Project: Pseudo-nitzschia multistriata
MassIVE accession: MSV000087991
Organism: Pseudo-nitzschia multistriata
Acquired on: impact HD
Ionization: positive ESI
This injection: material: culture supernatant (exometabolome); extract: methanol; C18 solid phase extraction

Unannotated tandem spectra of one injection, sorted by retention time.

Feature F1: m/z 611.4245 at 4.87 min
(611.4241, 999), (167.9634, 64), (173.1245, 51), (448.2267, 51), (439.1969, 41), (495.2600, 40), (115.0744, 21), (280.2480, 19), (231.1749, 18), (551.3270, 18), (496.2666, 14), (609.3332, 14), (383.1316, 11), (440.2006, 11), (552.3365, 10), (369.2485, 9), (609.4385, 8), (429.2753, 8)

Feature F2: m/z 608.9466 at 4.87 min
(173.1245, 999), (439.1947, 855), (495.2638, 848), (115.0733, 620), (551.3241, 338), (231.1717, 259), (440.2018, 217), (117.0527, 155), (173.0482, 151), (496.2644, 139), (429.2768, 137), (607.4437, 129), (171.1195, 120), (369.2513, 114), (214.1313, 113), (357.2116, 107), (552.3251, 106), (311.1997, 104)

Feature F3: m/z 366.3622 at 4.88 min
(284.2780, 999), (366.3620, 239), (285.2809, 218), (199.9402, 148), (213.9576, 101), (165.9466, 54), (179.9651, 45), (364.2934, 37), (180.9723, 32), (325.3080, 27), (166.9548, 27), (102.0506, 26), (286.2834, 24)

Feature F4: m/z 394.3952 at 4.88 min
(134.0614, 999), (323.2463, 285), (322.2397, 263), (312.3106, 188), (135.0653, 102), (324.2513, 63), (199.9399, 60), (394.3947, 55), (392.3799, 54)

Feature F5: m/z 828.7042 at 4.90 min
(394.3373, 999), (98.9428, 559), (395.3406, 323), (322.2386, 79), (396.3450, 52), (113.0931, 50), (393.3289, 48), (211.0851, 46), (435.3561, 37), (323.2237, 36), (116.9565, 33), (433.3413, 31)

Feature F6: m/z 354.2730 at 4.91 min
(352.3455, 999), (86.0521, 59), (103.0347, 55)

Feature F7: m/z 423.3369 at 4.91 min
(421.3416, 999), (109.0617, 320), (123.0803, 195), (135.0823, 173), (420.3271, 164), (95.0433, 157), (137.0977, 156), (255.1890, 142), (420.3529, 132), (88.0674, 128), (191.1570, 116), (107.0465, 114), (119.0495, 114), (167.9625, 113), (421.2450, 111), (149.1000, 105), (133.0664, 104), (81.0232, 103)

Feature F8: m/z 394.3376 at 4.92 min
(394.3373, 999), (134.0613, 195), (323.2448, 59), (322.2391, 53), (135.0648, 18), (324.2487, 13), (199.9400, 11)

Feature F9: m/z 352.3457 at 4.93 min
(352.3451, 999), (103.0349, 150), (86.0523, 62), (186.1590, 35), (200.2116, 29), (350.2725, 26), (181.9799, 22), (298.2910, 20), (163.1027, 17), (89.0159, 17), (156.1065, 14), (130.1250, 13), (270.2564, 13), (119.0329, 13), (102.0517, 12), (87.0002, 12), (133.0650, 11), (88.0034, 11)

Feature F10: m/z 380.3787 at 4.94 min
(298.2947, 999), (299.2978, 233), (380.3782, 206), (199.9403, 130), (213.9571, 126), (179.9657, 40), (180.9731, 30), (166.9560, 27), (88.0317, 25), (300.3004, 21), (165.9480, 21)

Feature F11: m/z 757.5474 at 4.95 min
(757.5483, 999), (421.3400, 522), (419.3247, 477), (340.3430, 138), (420.3300, 135), (380.3806, 83), (422.3503, 74), (399.1731, 68), (394.3385, 60), (417.3101, 60), (416.3802, 59), (414.3663, 51), (297.2270, 46), (423.3618, 44), (415.3700, 40), (341.3474, 37), (227.1777, 36), (184.0460, 34)

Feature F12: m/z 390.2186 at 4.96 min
(167.9639, 999), (97.0593, 875), (83.0407, 243), (168.9662, 114), (153.1323, 103), (310.2955, 90), (98.0634, 85), (388.3471, 76), (169.9601, 76), (111.0777, 74), (167.1482, 72), (388.2891, 57), (322.2393, 57), (134.0615, 48), (199.1238, 44), (125.0951, 35), (98.9434, 34), (123.0445, 31)

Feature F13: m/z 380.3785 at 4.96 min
(213.9572, 999), (298.2950, 412), (199.9403, 333), (179.9651, 329), (180.9736, 288), (299.2989, 99), (380.3784, 85), (166.9543, 78), (214.9594, 69), (165.9497, 67), (215.9541, 51), (378.3073, 34), (378.3612, 30), (200.9430, 28)

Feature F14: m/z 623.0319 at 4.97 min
(623.0308, 999), (540.0032, 801), (477.9836, 314), (558.0145, 264), (475.9874, 174), (393.9606, 156), (455.9800, 147), (415.9638, 120), (413.9693, 102), (541.0049, 96), (331.9403, 85), (289.9257, 68), (351.9484, 45), (457.9748, 41)

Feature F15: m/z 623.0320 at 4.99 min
(623.0323, 999), (540.0033, 903), (477.9829, 339), (558.0152, 317), (393.9608, 189), (455.9810, 185), (475.9880, 169), (413.9687, 127), (541.0045, 124), (415.9635, 117), (331.9385, 87), (351.9477, 82), (289.9271, 59), (287.9296, 46), (457.9764, 45), (559.0149, 42), (395.9581, 40), (478.9846, 38)

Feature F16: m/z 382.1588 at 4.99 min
(213.9573, 999), (179.9657, 376), (180.9725, 252), (215.9537, 153), (199.9396, 118), (214.9588, 117), (181.9742, 42), (166.9570, 33), (298.2957, 30), (182.9722, 29), (165.9476, 22)

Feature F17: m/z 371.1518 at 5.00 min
(368.4136, 999), (371.1514, 917), (369.4193, 402), (201.9357, 224), (123.0425, 127), (199.9429, 122), (368.3182, 91), (111.0426, 83), (151.0762, 82), (200.9413, 82), (95.0428, 80), (324.3217, 76), (109.0655, 74), (369.2771, 71), (369.2240, 66), (124.0458, 65), (284.9944, 63), (139.0767, 61)

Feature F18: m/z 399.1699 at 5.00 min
(399.1706, 999), (199.9397, 303), (142.9057, 255), (201.9362, 156), (200.9407, 111), (165.9472, 111), (319.2050, 96), (166.9548, 94), (397.3372, 70), (396.3512, 66), (103.0339, 62), (167.9434, 44), (123.0811, 42), (168.9546, 36), (109.0616, 34), (95.0437, 30), (76.9590, 28), (125.0558, 26)

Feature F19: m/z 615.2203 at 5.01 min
(448.2275, 999), (167.9640, 569), (449.2314, 299), (500.2392, 258), (450.2256, 106), (444.1745, 78), (499.2357, 73), (556.3025, 72), (501.2432, 66), (169.9603, 52), (430.2157, 49), (443.1675, 48), (168.9658, 44), (332.9496, 23), (388.1078, 21)

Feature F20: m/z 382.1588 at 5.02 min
(213.9573, 999), (179.9653, 402), (180.9729, 277), (215.9531, 131), (214.9600, 119), (181.9676, 32), (199.9398, 21)

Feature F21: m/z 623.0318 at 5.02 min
(623.0320, 999), (540.0038, 806), (477.9842, 304), (558.0129, 271), (475.9873, 193), (455.9805, 148), (393.9608, 141), (541.0048, 111), (413.9673, 103), (415.9638, 101), (331.9401, 87), (351.9468, 63), (289.9254, 54), (333.9357, 49), (457.9772, 47), (395.9579, 35), (478.9820, 35), (353.9435, 34)

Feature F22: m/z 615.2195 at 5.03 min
(448.2272, 999), (167.9638, 684), (449.2299, 302), (450.2267, 124), (500.2382, 51), (168.9654, 44), (430.2168, 40), (169.9602, 40), (332.9502, 21)

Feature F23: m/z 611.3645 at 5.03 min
(448.2269, 999), (167.9631, 561), (499.2357, 364), (443.1721, 148), (500.2394, 143), (449.2298, 105), (555.3008, 86), (430.2125, 54), (332.9550, 40), (556.3112, 39), (608.4355, 36), (444.1738, 30), (387.1022, 30), (410.3156, 29), (611.3634, 26), (123.0456, 24), (135.0817, 24)

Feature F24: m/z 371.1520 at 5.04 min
(371.1529, 999), (368.4147, 662), (369.4173, 230), (199.9386, 155), (123.0404, 109), (369.2979, 88), (121.0664, 76), (200.9496, 64), (160.0124, 61), (109.0269, 51), (113.0193, 51), (201.9361, 51), (166.9558, 50), (147.0855, 49), (368.3250, 45), (310.2933, 43), (368.2348, 43), (155.0533, 42)

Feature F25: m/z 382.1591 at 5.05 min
(213.9576, 999), (179.9653, 390), (180.9728, 269), (215.9535, 118), (214.9593, 106), (181.9653, 28)

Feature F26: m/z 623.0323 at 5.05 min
(623.0316, 999), (540.0037, 806), (477.9833, 324), (558.0154, 254), (393.9603, 191), (475.9871, 174), (455.9815, 152), (415.9655, 117), (413.9678, 114), (541.0037, 88), (331.9402, 76), (289.9259, 53), (351.9478, 49), (457.9761, 48), (353.9460, 47), (478.9829, 40), (290.9109, 34)

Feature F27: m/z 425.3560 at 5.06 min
(155.0386, 999), (423.3548, 579), (127.0400, 330), (109.0251, 313), (85.0569, 292), (81.0246, 231), (257.2068, 198), (123.0794, 190), (135.0825, 161), (95.0437, 149), (422.3413, 135), (109.0619, 113), (149.1015, 109), (167.9657, 103), (341.2583, 103), (121.0633, 100), (71.0381, 99), (133.0675, 98)

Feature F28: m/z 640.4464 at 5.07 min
(640.4463, 999), (173.1247, 76), (115.0731, 50), (177.0851, 32), (133.0507, 24), (327.1847, 22), (89.0179, 17), (637.4901, 16), (638.5158, 16), (157.1272, 15), (139.0799, 15), (231.1748, 15), (289.2203, 14), (109.0290, 12), (381.2622, 12), (429.2784, 12), (237.2022, 12), (193.0998, 11)

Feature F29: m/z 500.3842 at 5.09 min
(394.3373, 999), (395.3403, 347), (497.4124, 288), (322.2381, 228), (388.2532, 170), (498.4157, 159), (500.3836, 84), (107.0089, 80), (182.0697, 78), (282.2037, 71), (323.2430, 64), (389.2574, 52), (396.3449, 30), (294.2067, 24), (276.1215, 24), (428.2864, 24), (341.2555, 23)

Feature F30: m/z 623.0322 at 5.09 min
(623.0315, 999), (540.0029, 828), (477.9839, 331), (558.0147, 282), (475.9886, 179), (393.9607, 169), (455.9805, 156), (413.9691, 110), (541.0054, 109), (415.9645, 99), (331.9414, 80), (351.9475, 57), (289.9277, 47), (353.9438, 46), (287.9307, 38), (457.9798, 38), (478.9824, 35)

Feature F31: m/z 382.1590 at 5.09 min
(213.9572, 999), (179.9658, 383), (180.9727, 257), (214.9595, 112), (215.9546, 107), (182.9700, 31), (312.3090, 31), (181.9651, 21)

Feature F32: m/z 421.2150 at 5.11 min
(341.2538, 999), (342.2567, 168), (257.2071, 122), (167.9642, 97), (123.0799, 95), (109.0620, 56), (175.1196, 39), (173.1039, 33), (201.1390, 32), (161.1019, 31), (419.3320, 24), (155.0379, 24), (95.0433, 22), (135.0808, 22), (147.0836, 21)

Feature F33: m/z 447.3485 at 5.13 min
(445.3442, 999), (149.0997, 205), (135.0815, 159), (109.0617, 136), (445.1943, 135), (444.1963, 132), (121.0636, 131), (137.0975, 123), (163.1171, 121), (177.1362, 111), (95.0422, 110), (163.0264, 106), (107.0450, 101), (161.1019, 94), (395.3624, 92), (229.1726, 91), (159.0858, 90), (123.0794, 90)

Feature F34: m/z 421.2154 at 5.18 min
(341.2540, 999), (342.2578, 182), (155.0379, 113), (418.3945, 111), (109.0619, 47), (127.0378, 43), (135.0816, 40), (121.0646, 38), (167.9652, 36), (177.1363, 35), (109.0266, 34), (123.0789, 33), (97.0583, 31), (149.1000, 31), (343.2598, 31), (419.3294, 31), (292.1913, 30), (95.0435, 30)

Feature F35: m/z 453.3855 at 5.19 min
(453.3854, 999), (450.3815, 99), (451.3900, 96), (371.1529, 89), (312.3106, 31), (135.0852, 30), (124.0496, 29), (123.0797, 26), (151.1138, 26), (394.3976, 24), (213.1406, 24), (121.0630, 23), (200.2151, 20), (109.0604, 20), (323.1306, 19), (133.0627, 18), (114.9238, 17), (163.0444, 17)

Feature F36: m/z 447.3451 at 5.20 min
(445.3429, 999), (109.0613, 248), (135.0810, 221), (107.0454, 191), (161.1007, 164), (163.1179, 138), (445.1953, 135), (149.1000, 131), (397.3752, 128), (123.0816, 124), (177.1331, 123), (159.0858, 117), (191.1548, 115), (444.3513, 110), (81.0253, 110), (151.0645, 105), (137.0977, 100), (89.0170, 88)

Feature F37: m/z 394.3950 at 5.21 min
(312.3112, 999), (394.3949, 233), (313.3144, 213), (314.3177, 24), (213.9575, 23)

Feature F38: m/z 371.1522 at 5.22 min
(371.1538, 999), (368.3784, 707), (368.4105, 464), (369.3874, 341), (369.4183, 234), (123.0444, 112), (368.3203, 101), (369.3137, 75), (119.0476, 75), (172.1416, 59), (312.3157, 57), (200.1739, 55), (369.2596, 51), (160.0127, 48), (199.9441, 47), (167.9511, 35), (174.0311, 35), (326.3253, 34)

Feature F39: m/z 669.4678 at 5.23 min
(669.4676, 999), (173.1243, 52), (115.0743, 32), (385.2787, 25), (599.2539, 17), (655.3130, 16), (231.1687, 12), (202.1526, 11), (369.2469, 11), (185.1064, 10), (214.1310, 9), (430.2815, 8), (429.2725, 8), (666.4606, 7), (233.1488, 7), (656.3136, 7), (667.4990, 7), (667.5450, 7)

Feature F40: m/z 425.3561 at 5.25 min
(155.0383, 999), (109.0249, 422), (81.0244, 413), (127.0388, 344), (423.3576, 221), (257.2074, 181), (167.9641, 141), (156.0424, 90), (385.1685, 87), (85.0560, 82), (201.1387, 81), (123.0798, 78), (175.1185, 71), (95.0422, 62), (110.0297, 57), (109.0617, 56), (161.1021, 54), (133.0665, 51)

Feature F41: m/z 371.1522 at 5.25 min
(371.1519, 999), (368.4128, 766), (368.3755, 412), (369.4171, 275), (369.3865, 111), (97.0228, 90), (123.0413, 80), (199.9420, 70), (369.3222, 60), (173.1043, 57), (166.9556, 50), (181.0563, 49), (368.3189, 48), (209.0547, 47), (369.1620, 45), (160.0116, 44), (102.0860, 43), (133.0695, 43)

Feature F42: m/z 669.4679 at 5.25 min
(669.4682, 999), (173.1239, 69), (385.2826, 36), (115.0726, 32), (655.3148, 25), (231.1737, 20), (202.1561, 18), (117.0558, 18), (386.2782, 12), (369.2567, 12), (232.1779, 12), (429.3080, 11), (137.0239, 10), (599.2411, 10), (308.2427, 10), (435.3588, 9), (667.3814, 9), (667.5074, 9)

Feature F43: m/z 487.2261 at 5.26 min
(487.2262, 999), (142.9046, 62), (367.2717, 55), (407.2663, 43), (485.3775, 42), (447.3382, 37), (368.2714, 28), (484.3619, 28), (408.2691, 20), (89.0155, 12), (324.2309, 10), (123.0437, 10), (123.0790, 10), (133.0638, 10), (318.2173, 10), (313.2627, 9), (177.0809, 9), (149.0987, 9)

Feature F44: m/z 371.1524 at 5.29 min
(368.4128, 999), (371.1519, 996), (369.4203, 486), (162.0041, 206), (147.9897, 171), (148.9957, 150), (369.2868, 131), (368.3762, 120), (150.0032, 115), (369.3869, 91), (368.3174, 90), (260.1260, 84), (125.0568, 78), (97.0237, 68), (83.0409, 67), (95.0445, 67), (218.0722, 66), (204.0582, 62)

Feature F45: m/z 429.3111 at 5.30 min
(429.3103, 999), (356.2033, 43), (134.0593, 30), (427.3683, 23), (357.2043, 22), (95.0425, 19), (426.3709, 19), (385.1693, 15), (386.1718, 14), (358.1997, 13), (427.2921, 13), (119.0461, 10), (387.1685, 10), (83.0407, 9), (144.0134, 9), (111.0793, 8), (147.0861, 7), (109.0257, 7)

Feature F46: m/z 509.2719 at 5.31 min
(429.3111, 999), (430.3142, 275), (431.3178, 49)

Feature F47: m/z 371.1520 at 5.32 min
(368.3791, 999), (368.4123, 980), (369.4175, 539), (369.3784, 440), (371.1504, 408), (162.0063, 248), (150.0023, 168), (148.9949, 125), (190.0414, 124), (369.3250, 100), (176.0249, 85), (369.2889, 79), (160.0124, 74), (123.0427, 67), (113.9989, 60), (369.2079, 60), (102.0485, 59), (163.0062, 59)

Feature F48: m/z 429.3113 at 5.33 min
(429.3110, 999), (385.1687, 23), (427.3007, 23), (426.3713, 22), (387.1703, 15), (386.1703, 14), (95.0461, 12), (427.3818, 11), (109.0622, 10), (81.0245, 10), (137.0990, 10), (155.0376, 9), (119.0483, 8), (111.0752, 8), (156.0416, 7), (183.0327, 7), (97.0589, 7), (205.0959, 7)

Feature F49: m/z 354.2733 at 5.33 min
(103.0346, 999), (87.0003, 165), (87.9779, 78), (352.2855, 77), (119.0328, 64), (89.0148, 55), (101.0539, 55), (163.1023, 52), (109.0618, 47), (97.0240, 38), (121.0635, 36), (127.0750, 31), (352.1945, 29), (83.0411, 28), (123.0015, 28), (225.0884, 27), (127.0378, 27), (209.0534, 24)

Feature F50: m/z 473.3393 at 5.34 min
(473.3396, 999), (471.3615, 156), (307.0931, 150), (251.0267, 118), (363.1621, 115), (364.1664, 21), (167.9653, 20), (95.0423, 20), (252.0283, 17), (109.0604, 17), (471.4316, 15), (419.2228, 14), (308.1025, 14), (306.2195, 14), (163.1170, 13), (123.0439, 13), (135.0789, 11), (107.0096, 11)

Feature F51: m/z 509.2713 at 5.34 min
(429.3115, 999), (430.3148, 286), (310.2592, 55), (282.2622, 51), (431.3170, 48)

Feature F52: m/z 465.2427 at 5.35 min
(385.2828, 999), (386.2887, 282), (463.3926, 250), (385.1662, 206), (462.3759, 121), (463.2972, 62), (123.0783, 40), (177.0811, 39), (149.1023, 34), (387.2890, 34), (135.0820, 33), (137.0595, 33), (124.0505, 33), (81.0240, 31), (85.0568, 31), (105.0283, 29), (163.1159, 26), (95.0447, 26)

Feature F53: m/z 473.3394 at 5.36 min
(473.3396, 999), (307.0932, 108), (251.0263, 103), (471.3601, 98), (363.1597, 62), (308.0953, 17), (364.1624, 16), (163.1179, 14), (123.0797, 13), (470.3451, 11), (149.1024, 11), (95.0424, 10), (123.0419, 9), (177.1369, 9), (167.9640, 8), (171.0875, 8), (470.4322, 8), (305.2025, 7)

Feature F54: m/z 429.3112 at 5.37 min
(429.3114, 999), (311.2794, 86), (386.1719, 78), (385.1686, 46), (426.3638, 33), (387.1680, 28), (427.3950, 24), (427.2942, 20), (124.0498, 20), (123.0418, 19), (312.2817, 19), (173.0504, 16), (81.0251, 15), (167.9642, 12), (426.4058, 12), (95.0414, 11), (139.0425, 11), (426.3075, 11)

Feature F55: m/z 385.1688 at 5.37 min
(385.1684, 999), (382.3932, 91), (137.0621, 87), (382.3354, 86), (98.9436, 83), (383.3393, 51), (121.0646, 48), (383.2588, 48), (124.0502, 46), (123.0813, 44), (123.0436, 43), (174.9624, 35), (383.4044, 34), (123.0052, 32), (116.9563, 32), (157.0694, 30), (113.9986, 29), (137.0236, 29)

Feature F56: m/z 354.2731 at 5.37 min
(103.0344, 999), (352.2928, 190), (86.9994, 155), (101.0544, 91), (89.0180, 62), (163.1020, 62), (121.0636, 60), (87.9772, 55), (352.2002, 55), (316.9153, 51), (123.0411, 41), (148.0834, 37), (294.1247, 36), (107.0330, 35), (105.0273, 34), (124.0517, 34), (235.1160, 33), (104.0364, 33)

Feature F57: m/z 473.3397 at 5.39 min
(473.3403, 999), (251.0264, 185), (307.0939, 171), (363.1606, 147), (471.3604, 136), (308.0975, 26), (364.1664, 23), (252.0297, 20), (95.0432, 18), (109.0614, 15), (147.0849, 15), (225.0898, 14), (135.0834, 11), (423.3930, 10), (123.0807, 10), (167.9665, 9), (470.4286, 9), (137.0978, 9)

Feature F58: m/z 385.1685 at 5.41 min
(385.1682, 999), (382.3323, 77), (382.3893, 54), (383.2654, 50), (98.9438, 48), (97.0221, 48), (383.3958, 45), (151.1167, 35), (139.0415, 34), (383.3338, 33), (133.0658, 31), (169.0568, 31), (107.0431, 28), (121.0633, 25), (159.0871, 24), (183.0291, 24), (138.0275, 23), (123.0789, 22)

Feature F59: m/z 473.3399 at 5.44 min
(473.3399, 999), (251.0270, 800), (307.0941, 798), (363.1613, 657), (471.3593, 477), (308.0987, 158), (364.1640, 112), (109.0620, 79), (149.0995, 67), (95.0441, 64), (135.0817, 62), (123.0829, 61), (147.0849, 57), (470.4285, 53), (252.0355, 51), (423.3891, 43), (137.0979, 41), (163.1181, 38)

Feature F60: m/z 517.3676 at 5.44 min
(517.3673, 999), (514.4072, 106), (515.4072, 100), (307.0916, 95), (515.3581, 72), (363.1642, 66), (474.1810, 59), (121.0632, 58), (251.0271, 57), (123.0424, 55), (151.0416, 54), (449.1580, 53), (115.0391, 50), (350.2421, 43), (260.0918, 42), (403.1896, 39), (96.0502, 38), (193.9995, 38)

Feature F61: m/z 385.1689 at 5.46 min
(385.1687, 999), (382.3969, 43), (98.9412, 32), (383.3952, 29), (382.3376, 29), (213.1403, 22), (383.3537, 21), (175.0840, 20), (107.0485, 19), (255.1021, 19), (69.0209, 18), (109.0258, 17), (383.2612, 17), (141.0575, 15), (295.1310, 15), (135.0817, 15), (167.0775, 14), (95.0430, 14)

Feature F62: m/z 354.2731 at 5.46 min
(103.0342, 999), (352.2824, 300), (86.9996, 185), (163.1032, 140), (123.0419, 123), (107.0306, 99), (113.0218, 94), (101.0567, 90), (58.9999, 73), (151.0805, 72), (97.0223, 71), (119.0343, 67), (105.0364, 55), (89.0154, 55), (137.0256, 51), (270.2593, 48), (121.0260, 47), (147.0832, 47)

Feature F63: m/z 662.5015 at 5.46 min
(136.0269, 999), (662.5015, 146), (495.2604, 91), (137.0300, 60), (551.3265, 58), (496.2663, 41), (439.1964, 39)

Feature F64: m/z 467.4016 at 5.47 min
(467.4004, 999), (385.1678, 117), (464.3926, 46), (386.1727, 33), (465.2242, 28), (465.4055, 27), (385.2849, 20), (124.0499, 18), (195.0717, 12), (121.0674, 11), (419.3685, 10), (465.2903, 10), (123.0432, 9), (403.1832, 9), (97.0603, 9), (181.0506, 8), (171.0893, 7), (356.3363, 7)

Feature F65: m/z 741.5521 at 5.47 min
(741.5511, 999), (385.1693, 45), (649.4458, 41), (663.4558, 19), (461.3748, 17), (80.0044, 15), (115.0367, 15), (439.1942, 14), (495.2635, 13), (739.4955, 12), (607.3893, 12), (255.2111, 11), (739.5721, 11), (123.0059, 11), (209.0590, 10), (133.0606, 10), (473.3797, 9), (256.2083, 8)

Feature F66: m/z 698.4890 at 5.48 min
(698.4896, 999), (362.3298, 406), (363.3338, 152), (529.3267, 151), (173.1242, 116), (605.4248, 72), (530.3281, 50), (115.0729, 39), (231.1723, 29), (385.1643, 28), (695.5399, 27), (371.2288, 27), (696.5513, 25), (124.0507, 18), (167.9637, 18), (237.0871, 18), (364.3389, 16), (695.3824, 15)

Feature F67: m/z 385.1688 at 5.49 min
(385.1685, 999), (382.3950, 572), (383.3982, 213), (214.1906, 87), (383.1781, 81), (382.3363, 66), (139.0420, 39), (105.0296, 36), (124.0505, 36), (255.0986, 36), (121.0626, 33), (137.0241, 33), (97.0227, 30), (98.9424, 29), (109.0621, 28), (383.2604, 26), (100.0717, 24), (197.0538, 23)

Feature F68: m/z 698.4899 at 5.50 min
(698.4919, 999), (362.3303, 458), (363.3337, 148), (529.3269, 95), (173.1252, 87), (605.4219, 58), (115.0726, 58), (385.1714, 56), (530.3331, 39), (231.1727, 27), (117.0527, 25), (364.3404, 22), (695.4529, 22), (696.4173, 18), (89.0142, 17), (137.0976, 17), (197.0479, 17), (323.1292, 16)

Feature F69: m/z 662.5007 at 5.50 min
(136.0265, 999), (495.2612, 268), (551.3271, 183), (662.5027, 153), (496.2643, 112), (439.1970, 103), (607.3903, 81), (552.3257, 74), (137.0272, 31), (124.0470, 26), (251.1057, 26), (608.3959, 26), (383.1259, 21), (440.1950, 21), (368.3790, 21), (211.0683, 20), (497.2681, 20)

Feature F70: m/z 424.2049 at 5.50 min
(385.1681, 999), (167.9639, 751), (257.2070, 286), (383.1761, 173), (109.0623, 133), (201.1367, 127), (187.1215, 126), (173.1041, 121), (145.0685, 115), (422.3725, 102), (169.9611, 89), (386.1711, 89), (133.0661, 77), (123.0782, 74), (237.0908, 74), (135.0818, 71), (95.0430, 70), (147.0852, 67)

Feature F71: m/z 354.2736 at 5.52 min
(103.0348, 999), (352.2872, 225), (101.0550, 108), (104.0365, 97), (87.0000, 94), (237.0895, 79), (163.1036, 78), (87.9782, 74), (119.0324, 63), (123.0077, 58), (88.0043, 51), (93.0275, 44), (121.0674, 44), (193.0542, 43), (123.0438, 43), (265.1184, 38)

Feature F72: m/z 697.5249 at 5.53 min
(697.5253, 999), (362.3304, 89), (363.3310, 24), (529.3242, 19), (368.3734, 15), (383.1697, 11), (211.0725, 10), (695.5399, 10), (173.1238, 9), (530.3319, 8), (694.4778, 8), (695.3945, 8), (605.4343, 7), (117.0522, 7), (367.0933, 7), (384.1667, 7), (115.0728, 7), (223.0703, 7)

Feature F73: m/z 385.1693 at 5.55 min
(385.1685, 999), (383.1748, 814), (142.9046, 778), (382.3941, 259), (383.4019, 158), (123.0449, 84), (303.2135, 73), (214.1941, 67), (382.3354, 55), (255.1029, 54), (311.2802, 54), (137.0612, 51), (95.0443, 42), (98.9434, 42), (124.0470, 41), (223.0695, 40), (144.8996, 38), (125.0558, 36)

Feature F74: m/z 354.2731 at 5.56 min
(103.0345, 999), (87.0000, 260), (352.2886, 227), (163.1038, 172), (111.0057, 87), (123.0426, 84), (352.1744, 82), (109.0614, 80), (83.0412, 74), (145.0676, 69), (104.0394, 65), (95.0425, 61), (125.0565, 58), (159.0854, 58), (121.0615, 56), (195.0913, 56), (321.9058, 56), (101.0542, 55)
